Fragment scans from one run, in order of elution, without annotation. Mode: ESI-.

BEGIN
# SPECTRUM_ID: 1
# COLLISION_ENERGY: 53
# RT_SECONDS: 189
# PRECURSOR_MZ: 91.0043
#mass/charge,intensity
54.933,751
55.264,753
60.185,999
60.792,837
62.267,785
77.509,840
END

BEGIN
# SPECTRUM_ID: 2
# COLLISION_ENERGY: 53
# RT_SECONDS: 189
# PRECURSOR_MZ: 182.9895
#mass/charge,intensity
68.996,999
112.987,272
END

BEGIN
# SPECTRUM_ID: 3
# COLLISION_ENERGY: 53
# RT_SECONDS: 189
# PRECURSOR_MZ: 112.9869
#mass/charge,intensity
68.996,999
81.954,33
112.987,33
END

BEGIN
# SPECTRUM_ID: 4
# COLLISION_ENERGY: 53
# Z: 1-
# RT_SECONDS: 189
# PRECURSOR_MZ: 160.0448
#mass/charge,intensity
58.917,656
59.886,541
91.048,655
160.045,999
END

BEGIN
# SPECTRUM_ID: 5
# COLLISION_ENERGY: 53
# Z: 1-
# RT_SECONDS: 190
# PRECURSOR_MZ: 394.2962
#mass/charge,intensity
76.978,573
91.989,707
91.994,999
105.852,472
210.835,566
325.663,683
END

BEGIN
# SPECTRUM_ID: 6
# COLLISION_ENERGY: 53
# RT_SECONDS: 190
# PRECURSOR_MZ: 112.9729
#mass/charge,intensity
68.996,999
81.954,29
112.973,31
END

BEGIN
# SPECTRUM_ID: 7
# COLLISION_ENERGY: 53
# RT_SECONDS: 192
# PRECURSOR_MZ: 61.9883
#mass/charge,intensity
61.988,999
END

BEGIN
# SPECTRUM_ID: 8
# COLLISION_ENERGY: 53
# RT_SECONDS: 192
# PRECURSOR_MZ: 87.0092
#mass/charge,intensity
50.560,282
52.881,296
58.619,311
87.010,999
END

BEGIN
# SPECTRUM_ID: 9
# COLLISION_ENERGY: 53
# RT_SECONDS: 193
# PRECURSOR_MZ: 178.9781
#mass/charge,intensity
75.818,71
75.915,70
81.205,66
84.991,999
155.328,81
END

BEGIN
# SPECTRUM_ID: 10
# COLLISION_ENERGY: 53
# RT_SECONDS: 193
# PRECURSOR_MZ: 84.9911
#mass/charge,intensity
51.148,106
59.058,131
80.983,129
81.143,135
84.991,999
END

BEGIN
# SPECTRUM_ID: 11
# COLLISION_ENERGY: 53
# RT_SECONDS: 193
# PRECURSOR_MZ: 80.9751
#mass/charge,intensity
51.181,928
57.643,899
77.789,999
END

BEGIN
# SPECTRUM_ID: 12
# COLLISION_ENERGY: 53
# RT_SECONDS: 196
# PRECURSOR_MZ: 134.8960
#mass/charge,intensity
89.025,451
89.919,60
91.987,64
91.992,143
99.927,720
134.896,999
END

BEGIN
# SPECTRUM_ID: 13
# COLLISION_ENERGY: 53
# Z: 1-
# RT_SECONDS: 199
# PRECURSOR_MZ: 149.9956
#mass/charge,intensity
78.091,162
91.993,500
93.109,143
106.006,463
112.013,159
149.996,999
END

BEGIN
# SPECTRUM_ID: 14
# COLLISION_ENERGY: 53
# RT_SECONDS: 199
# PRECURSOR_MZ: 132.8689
#mass/charge,intensity
66.839,57
68.351,61
68.996,567
72.497,64
91.989,208
107.534,55
115.420,71
118.226,63
132.869,999
END

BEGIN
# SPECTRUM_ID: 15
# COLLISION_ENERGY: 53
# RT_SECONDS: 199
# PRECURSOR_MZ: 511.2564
#mass/charge,intensity
56.921,21
79.958,999
80.966,126
106.982,93
124.009,45
511.255,319
END

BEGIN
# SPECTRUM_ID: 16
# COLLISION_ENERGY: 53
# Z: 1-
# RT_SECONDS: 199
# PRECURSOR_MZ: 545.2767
#mass/charge,intensity
79.958,453
80.966,43
91.990,48
95.953,22
96.961,999
545.279,556
END

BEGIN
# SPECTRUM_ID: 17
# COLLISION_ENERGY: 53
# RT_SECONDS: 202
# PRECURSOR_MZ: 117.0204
#mass/charge,intensity
55.945,29
73.030,999
99.010,79
99.927,172
117.021,272
END

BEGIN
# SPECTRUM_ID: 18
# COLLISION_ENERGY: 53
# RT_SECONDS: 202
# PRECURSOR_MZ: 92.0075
#mass/charge,intensity
56.968,698
62.854,823
68.372,922
70.549,878
72.653,811
83.512,936
83.517,999
END

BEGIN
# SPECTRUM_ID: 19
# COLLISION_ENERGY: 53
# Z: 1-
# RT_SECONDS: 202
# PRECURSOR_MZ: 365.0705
#mass/charge,intensity
79.958,636
96.961,77
106.044,211
121.031,415
134.076,50
147.046,102
149.062,128
159.046,67
160.054,101
192.043,56
241.124,999
267.103,306
285.113,156
365.072,474
END

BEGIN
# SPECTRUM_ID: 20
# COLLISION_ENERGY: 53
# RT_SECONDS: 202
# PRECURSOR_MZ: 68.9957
#mass/charge,intensity
50.580,806
51.525,896
54.290,799
56.257,999
END

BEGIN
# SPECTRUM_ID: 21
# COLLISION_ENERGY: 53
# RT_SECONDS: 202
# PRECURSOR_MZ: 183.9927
#mass/charge,intensity
54.925,35
68.996,999
69.999,588
84.072,41
91.989,53
91.993,46
112.987,92
113.990,168
END

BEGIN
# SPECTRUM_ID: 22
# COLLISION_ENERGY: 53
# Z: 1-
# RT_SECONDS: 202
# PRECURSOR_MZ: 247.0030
#mass/charge,intensity
53.892,32
61.989,53
91.989,152
96.961,94
108.023,160
109.018,999
124.042,209
124.956,46
143.066,47
152.014,157
153.050,44
167.036,60
167.048,186
247.005,66
END

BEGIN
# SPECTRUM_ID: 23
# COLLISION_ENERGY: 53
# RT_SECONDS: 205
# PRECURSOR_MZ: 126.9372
#mass/charge,intensity
55.998,44
82.947,999
91.990,66
98.957,60
103.065,52
END

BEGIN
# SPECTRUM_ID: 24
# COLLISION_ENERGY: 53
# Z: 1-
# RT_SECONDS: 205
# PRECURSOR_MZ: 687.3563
#mass/charge,intensity
79.958,999
80.966,133
81.954,33
106.982,77
124.009,40
498.290,645
END

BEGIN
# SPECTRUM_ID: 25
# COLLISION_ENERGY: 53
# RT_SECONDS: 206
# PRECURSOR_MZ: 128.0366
#mass/charge,intensity
51.812,194
52.288,160
52.291,183
52.428,146
57.644,184
91.992,261
95.151,185
128.037,999
END

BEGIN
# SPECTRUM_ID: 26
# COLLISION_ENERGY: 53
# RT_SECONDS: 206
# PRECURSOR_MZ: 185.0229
#mass/charge,intensity
62.903,230
68.996,999
91.990,249
99.878,249
114.991,341
END

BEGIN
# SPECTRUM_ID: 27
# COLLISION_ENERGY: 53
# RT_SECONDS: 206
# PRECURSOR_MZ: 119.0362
#mass/charge,intensity
72.993,920
75.009,437
91.990,626
119.037,999
END

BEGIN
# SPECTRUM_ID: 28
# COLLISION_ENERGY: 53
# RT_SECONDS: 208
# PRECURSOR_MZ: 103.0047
#mass/charge,intensity
51.020,26
59.014,999
61.988,34
70.936,23
91.991,50
103.005,83
END

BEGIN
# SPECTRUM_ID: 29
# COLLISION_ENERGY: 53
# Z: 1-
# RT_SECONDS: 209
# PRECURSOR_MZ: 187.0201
#mass/charge,intensity
59.614,562
72.300,541
78.137,609
81.568,789
89.971,670
91.990,999
137.851,722
END

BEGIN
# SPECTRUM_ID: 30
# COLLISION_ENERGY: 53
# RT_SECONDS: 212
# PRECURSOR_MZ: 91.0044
#mass/charge,intensity
51.228,763
54.031,916
60.419,892
67.651,999
77.801,837
87.242,978
END

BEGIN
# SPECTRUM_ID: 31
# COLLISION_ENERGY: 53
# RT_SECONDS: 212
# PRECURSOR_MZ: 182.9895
#mass/charge,intensity
68.996,999
112.987,265
END

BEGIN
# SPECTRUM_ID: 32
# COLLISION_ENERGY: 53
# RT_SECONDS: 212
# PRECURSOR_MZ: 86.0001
#mass/charge,intensity
83.322,37
86.000,999
END

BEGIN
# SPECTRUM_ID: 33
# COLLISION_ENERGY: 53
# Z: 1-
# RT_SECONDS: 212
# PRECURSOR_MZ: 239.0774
#mass/charge,intensity
66.935,67
89.025,999
91.994,236
121.999,86
END

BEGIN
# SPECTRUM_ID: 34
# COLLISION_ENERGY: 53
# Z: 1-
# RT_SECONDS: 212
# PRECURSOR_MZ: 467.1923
#mass/charge,intensity
52.009,142
59.014,266
71.014,293
75.009,250
90.994,135
91.993,175
98.088,161
122.039,515
135.047,467
137.106,167
194.020,152
247.170,201
467.193,999
END

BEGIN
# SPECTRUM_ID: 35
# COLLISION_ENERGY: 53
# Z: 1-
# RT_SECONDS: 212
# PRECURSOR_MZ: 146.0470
#mass/charge,intensity
57.943,292
59.014,384
62.082,301
74.025,999
75.028,810
85.050,584
91.992,483
END

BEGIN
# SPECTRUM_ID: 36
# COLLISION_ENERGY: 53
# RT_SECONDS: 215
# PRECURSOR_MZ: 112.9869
#mass/charge,intensity
68.996,999
112.987,37
END

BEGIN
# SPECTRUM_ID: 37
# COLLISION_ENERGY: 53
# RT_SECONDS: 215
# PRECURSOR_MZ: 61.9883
#mass/charge,intensity
61.988,999
END

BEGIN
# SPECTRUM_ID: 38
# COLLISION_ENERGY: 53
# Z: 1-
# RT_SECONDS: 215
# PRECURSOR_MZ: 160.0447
#mass/charge,intensity
54.253,531
61.988,646
67.629,560
75.300,576
82.331,609
91.990,999
91.995,856
125.642,809
END

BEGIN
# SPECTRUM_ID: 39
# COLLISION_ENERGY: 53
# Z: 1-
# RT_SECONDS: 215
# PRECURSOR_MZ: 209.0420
#mass/charge,intensity
61.988,999
74.025,31
91.991,25
146.047,21
END

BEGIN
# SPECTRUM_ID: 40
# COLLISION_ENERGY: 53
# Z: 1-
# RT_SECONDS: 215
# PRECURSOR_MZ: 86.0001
#mass/charge,intensity
55.202,849
57.920,850
81.831,999
END

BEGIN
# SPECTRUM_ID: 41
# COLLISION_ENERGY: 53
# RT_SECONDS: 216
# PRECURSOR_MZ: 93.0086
#mass/charge,intensity
64.007,205
65.012,127
65.015,840
65.999,371
93.010,999
END

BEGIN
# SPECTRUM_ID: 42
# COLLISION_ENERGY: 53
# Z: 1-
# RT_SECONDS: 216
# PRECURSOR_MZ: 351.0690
#mass/charge,intensity
58.030,354
79.921,336
84.046,429
111.138,358
126.057,556
128.037,999
148.143,369
351.070,911
END

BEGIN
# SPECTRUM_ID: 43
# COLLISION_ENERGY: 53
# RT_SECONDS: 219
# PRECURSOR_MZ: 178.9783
#mass/charge,intensity
60.604,85
61.833,66
65.192,67
70.688,69
72.121,72
84.991,999
85.452,80
91.989,98
138.541,99
END

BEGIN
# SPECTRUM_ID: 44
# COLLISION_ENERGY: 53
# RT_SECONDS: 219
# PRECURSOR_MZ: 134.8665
#mass/charge,intensity
65.095,41
89.025,239
91.994,50
99.927,110
134.867,999
END

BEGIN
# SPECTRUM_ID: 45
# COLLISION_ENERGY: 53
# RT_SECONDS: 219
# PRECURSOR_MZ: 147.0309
#mass/charge,intensity
71.865,334
82.111,360
85.030,999
98.657,358
132.328,397
END

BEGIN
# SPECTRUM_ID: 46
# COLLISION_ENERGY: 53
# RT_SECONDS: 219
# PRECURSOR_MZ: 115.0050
#mass/charge,intensity
55.460,599
59.593,422
65.830,521
68.890,468
68.996,999
70.562,491
71.014,687
71.629,477
74.664,515
90.757,572
END

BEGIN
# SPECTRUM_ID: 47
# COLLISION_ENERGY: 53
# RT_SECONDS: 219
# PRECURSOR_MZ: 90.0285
#mass/charge,intensity
57.291,144
64.169,137
65.269,131
90.029,999
END

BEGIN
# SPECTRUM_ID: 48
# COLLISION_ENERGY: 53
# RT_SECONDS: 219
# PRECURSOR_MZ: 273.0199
#mass/charge,intensity
56.913,93
68.996,999
89.025,265
91.988,128
91.993,218
102.867,127
112.987,257
195.032,163
222.147,128
END

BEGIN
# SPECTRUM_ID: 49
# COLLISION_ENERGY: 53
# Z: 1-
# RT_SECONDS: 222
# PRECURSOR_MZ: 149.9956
#mass/charge,intensity
69.342,101
71.135,100
73.382,106
106.006,345
149.996,999
END

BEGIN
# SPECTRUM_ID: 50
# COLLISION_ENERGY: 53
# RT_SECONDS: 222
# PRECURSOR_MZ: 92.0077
#mass/charge,intensity
60.319,999
END

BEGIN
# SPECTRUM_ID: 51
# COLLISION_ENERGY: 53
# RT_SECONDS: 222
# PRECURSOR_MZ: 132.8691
#mass/charge,intensity
62.931,49
68.996,747
71.912,38
112.987,127
132.869,999
END

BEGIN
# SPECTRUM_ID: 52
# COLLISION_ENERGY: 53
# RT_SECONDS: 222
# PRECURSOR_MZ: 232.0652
#mass/charge,intensity
79.958,999
80.966,702
91.991,57
99.927,62
232.065,126
END

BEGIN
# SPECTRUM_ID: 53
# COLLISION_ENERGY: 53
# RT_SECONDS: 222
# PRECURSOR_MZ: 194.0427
#mass/charge,intensity
61.988,999
79.958,46
84.992,30
91.993,68
END

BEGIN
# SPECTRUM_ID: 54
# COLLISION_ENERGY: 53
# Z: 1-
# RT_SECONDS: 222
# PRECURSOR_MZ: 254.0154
#mass/charge,intensity
61.988,999
80.962,31
91.992,180
114.089,35
139.034,32
161.065,34
END

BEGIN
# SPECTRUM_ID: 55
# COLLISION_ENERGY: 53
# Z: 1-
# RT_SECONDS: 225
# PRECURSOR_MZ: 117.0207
#mass/charge,intensity
58.041,33
70.972,38
73.030,999
90.011,51
91.993,53
99.010,45
99.927,77
117.021,250
END

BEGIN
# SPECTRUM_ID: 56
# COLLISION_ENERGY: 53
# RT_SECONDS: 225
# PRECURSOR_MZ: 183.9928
#mass/charge,intensity
68.996,999
69.999,439
80.041,27
86.908,29
112.987,102
113.990,215
167.103,29
END

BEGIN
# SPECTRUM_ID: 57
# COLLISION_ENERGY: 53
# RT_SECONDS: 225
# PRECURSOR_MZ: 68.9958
#mass/charge,intensity
55.331,999
61.873,987
END

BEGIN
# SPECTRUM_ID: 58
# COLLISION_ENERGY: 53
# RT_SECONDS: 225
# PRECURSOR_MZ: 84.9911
#mass/charge,intensity
56.899,88
62.923,93
80.879,91
84.991,999
END

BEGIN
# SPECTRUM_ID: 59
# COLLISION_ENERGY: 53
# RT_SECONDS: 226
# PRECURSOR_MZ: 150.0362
#mass/charge,intensity
64.012,284
91.988,713
91.994,649
106.006,999
118.911,323
END

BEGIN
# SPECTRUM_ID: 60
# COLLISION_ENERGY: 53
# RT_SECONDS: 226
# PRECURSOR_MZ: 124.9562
#mass/charge,intensity
60.081,55
61.988,490
79.958,111
96.961,999
END

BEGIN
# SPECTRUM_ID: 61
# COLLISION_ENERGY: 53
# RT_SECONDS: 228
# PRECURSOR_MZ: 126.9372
#mass/charge,intensity
73.954,98
82.947,999
116.856,125
END

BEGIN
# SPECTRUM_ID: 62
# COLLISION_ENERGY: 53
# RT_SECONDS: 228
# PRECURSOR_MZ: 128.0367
#mass/charge,intensity
56.382,203
58.064,218
58.316,214
73.084,229
74.130,256
105.171,242
114.280,282
128.037,999
END

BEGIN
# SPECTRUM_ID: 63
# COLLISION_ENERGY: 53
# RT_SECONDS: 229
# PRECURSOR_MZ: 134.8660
#mass/charge,intensity
70.056,58
89.025,321
99.927,134
111.053,65
119.036,72
134.867,999
END

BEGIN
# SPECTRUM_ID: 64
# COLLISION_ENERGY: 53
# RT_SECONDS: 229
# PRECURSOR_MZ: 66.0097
#mass/charge,intensity
66.010,999
END

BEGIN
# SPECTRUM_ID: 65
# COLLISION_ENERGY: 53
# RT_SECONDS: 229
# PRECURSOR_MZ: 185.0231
#mass/charge,intensity
68.996,926
91.992,999
114.992,333
181.067,171
END

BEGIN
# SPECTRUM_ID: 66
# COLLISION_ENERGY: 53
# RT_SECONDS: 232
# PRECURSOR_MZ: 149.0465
#mass/charge,intensity
50.691,230
51.193,194
54.494,237
59.014,999
61.442,205
62.935,214
71.014,711
78.430,314
82.205,257
86.352,275
94.213,231
END

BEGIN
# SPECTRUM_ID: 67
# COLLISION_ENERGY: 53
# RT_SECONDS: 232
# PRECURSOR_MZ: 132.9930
#mass/charge,intensity
68.996,999
91.989,101
112.987,234
END

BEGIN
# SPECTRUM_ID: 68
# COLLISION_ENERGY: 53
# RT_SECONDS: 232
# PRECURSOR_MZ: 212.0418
#mass/charge,intensity
52.661,31
58.596,33
58.633,35
58.636,29
61.988,999
63.790,34
71.259,43
80.822,33
98.150,34
117.523,44
132.382,43
144.361,37
163.977,37
201.013,36
END

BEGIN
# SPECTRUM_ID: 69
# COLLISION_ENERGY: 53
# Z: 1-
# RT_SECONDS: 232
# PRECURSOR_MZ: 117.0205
#mass/charge,intensity
50.594,851
56.436,779
60.076,892
83.850,745
90.841,832
91.992,999
106.342,945
END

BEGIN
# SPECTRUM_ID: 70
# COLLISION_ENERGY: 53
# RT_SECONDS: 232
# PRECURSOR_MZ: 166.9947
#mass/charge,intensity
68.996,999
78.940,144
93.975,132
112.925,138
139.933,137
END

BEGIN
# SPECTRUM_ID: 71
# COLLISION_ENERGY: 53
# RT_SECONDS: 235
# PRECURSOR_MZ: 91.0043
#mass/charge,intensity
52.319,999
70.546,977
END

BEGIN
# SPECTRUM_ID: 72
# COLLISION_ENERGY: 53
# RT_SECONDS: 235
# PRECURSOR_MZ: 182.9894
#mass/charge,intensity
68.996,999
112.987,277
END

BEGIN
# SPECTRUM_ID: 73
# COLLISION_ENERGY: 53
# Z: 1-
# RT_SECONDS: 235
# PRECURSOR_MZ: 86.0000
#mass/charge,intensity
56.073,46
66.773,52
86.000,999
END

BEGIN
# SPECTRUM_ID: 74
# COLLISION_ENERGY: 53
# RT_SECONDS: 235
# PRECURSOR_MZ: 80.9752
#mass/charge,intensity
54.875,931
61.412,741
61.770,802
67.127,827
70.313,988
75.039,923
78.124,999
END

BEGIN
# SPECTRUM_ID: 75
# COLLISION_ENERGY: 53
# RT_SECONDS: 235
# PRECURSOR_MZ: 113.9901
#mass/charge,intensity
57.964,205
68.996,999
69.999,999
72.679,232
86.687,250
END

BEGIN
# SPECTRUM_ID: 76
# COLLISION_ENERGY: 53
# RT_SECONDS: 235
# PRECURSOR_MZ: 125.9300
#mass/charge,intensity
56.568,373
65.811,413
66.950,442
69.831,433
80.599,425
91.386,418
125.930,999
END

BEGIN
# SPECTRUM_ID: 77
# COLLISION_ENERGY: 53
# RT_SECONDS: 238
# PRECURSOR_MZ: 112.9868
#mass/charge,intensity
68.996,999
112.987,43
END

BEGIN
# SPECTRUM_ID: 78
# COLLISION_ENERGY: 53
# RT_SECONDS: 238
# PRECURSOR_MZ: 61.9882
#mass/charge,intensity
61.988,999
END

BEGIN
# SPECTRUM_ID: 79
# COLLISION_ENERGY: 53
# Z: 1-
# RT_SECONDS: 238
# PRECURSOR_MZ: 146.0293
#mass/charge,intensity
50.949,316
53.065,384
74.025,474
91.991,482
116.923,999
END

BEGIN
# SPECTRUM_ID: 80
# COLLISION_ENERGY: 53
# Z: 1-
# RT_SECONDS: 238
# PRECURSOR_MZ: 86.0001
#mass/charge,intensity
57.459,953
65.277,999
END

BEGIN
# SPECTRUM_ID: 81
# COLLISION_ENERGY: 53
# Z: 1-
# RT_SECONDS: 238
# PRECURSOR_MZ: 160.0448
#mass/charge,intensity
54.057,395
61.989,573
91.990,999
91.996,429
103.970,551
104.112,478
145.956,540
END

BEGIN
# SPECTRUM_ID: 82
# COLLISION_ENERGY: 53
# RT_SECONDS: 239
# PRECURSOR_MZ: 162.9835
#mass/charge,intensity
55.174,394
56.802,387
62.711,430
63.309,410
63.461,425
64.135,390
66.877,391
73.112,426
80.138,455
99.321,467
118.994,999
END

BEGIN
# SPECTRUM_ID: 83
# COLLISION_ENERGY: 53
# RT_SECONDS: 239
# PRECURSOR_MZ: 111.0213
#mass/charge,intensity
60.881,366
64.379,381
69.902,371
91.991,999
97.238,402
111.022,548
END

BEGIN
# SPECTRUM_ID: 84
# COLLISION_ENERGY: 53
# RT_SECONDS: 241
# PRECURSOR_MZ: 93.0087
#mass/charge,intensity
64.007,273
65.015,912
65.998,419
66.002,188
93.010,999
END

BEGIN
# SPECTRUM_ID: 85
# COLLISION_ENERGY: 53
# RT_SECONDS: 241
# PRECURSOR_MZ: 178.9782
#mass/charge,intensity
84.991,999
91.992,143
99.994,95
125.149,97
174.852,99
END

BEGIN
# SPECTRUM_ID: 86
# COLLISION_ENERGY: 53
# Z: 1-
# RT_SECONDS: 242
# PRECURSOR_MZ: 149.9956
#mass/charge,intensity
54.493,755
56.923,729
62.971,782
63.798,762
78.799,904
79.112,854
83.413,906
92.479,888
114.806,972
125.253,999
END

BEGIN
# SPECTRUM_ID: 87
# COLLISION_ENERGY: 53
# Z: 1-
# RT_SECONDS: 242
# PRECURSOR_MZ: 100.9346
#mass/charge,intensity
58.892,580
60.081,597
91.994,822
100.935,999
END

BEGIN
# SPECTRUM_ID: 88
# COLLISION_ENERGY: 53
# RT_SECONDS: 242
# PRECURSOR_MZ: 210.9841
#mass/charge,intensity
68.105,149
80.966,329
81.711,136
91.992,999
103.514,137
121.791,142
END

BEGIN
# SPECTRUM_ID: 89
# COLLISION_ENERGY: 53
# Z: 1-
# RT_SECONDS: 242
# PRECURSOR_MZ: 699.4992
#mass/charge,intensity
52.915,60
60.011,66
78.959,999
91.992,494
205.251,76
283.267,209
299.159,77
422.699,86
500.325,77
513.465,79
699.503,176
END

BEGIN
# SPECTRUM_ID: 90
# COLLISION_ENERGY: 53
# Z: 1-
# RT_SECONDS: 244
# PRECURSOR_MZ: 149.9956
#mass/charge,intensity
106.006,631
123.909,166
135.858,161
149.996,999
END

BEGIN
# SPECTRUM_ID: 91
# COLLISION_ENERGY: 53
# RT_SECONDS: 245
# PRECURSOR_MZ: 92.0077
#mass/charge,intensity
50.802,951
52.437,844
66.271,909
69.943,928
87.583,999
END

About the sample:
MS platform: Thermo Q Exactive Orbitrap
Run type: pooled QC
Sample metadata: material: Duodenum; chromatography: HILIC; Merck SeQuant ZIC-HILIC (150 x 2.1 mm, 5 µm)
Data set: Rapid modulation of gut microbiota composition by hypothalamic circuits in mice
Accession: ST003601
